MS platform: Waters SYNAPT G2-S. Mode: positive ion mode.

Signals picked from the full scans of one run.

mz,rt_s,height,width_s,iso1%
458.2739,165,6.3e2,9,-
867.6827,165,6.2e2,14,-
608.3861,165,5.2e2,9,-
870.6913,166,5.7e2,17,-
637.4579,166,5.0e2,12,-
457.2729,167,1.3e3,15,-
381.1733,167,7.3e2,16,-
309.2007,167,6.7e2,11,-
877.7209,167,6.2e2,30,-
895.6973,168,2.1e3,9,-
409.2639,168,5.5e2,8,-
119.0893,168,5.5e2,16,-
599.4904,168,5.0e2,7,-
613.0434,171,6.0e2,16,-
233.0737,171,4.9e2,20,-
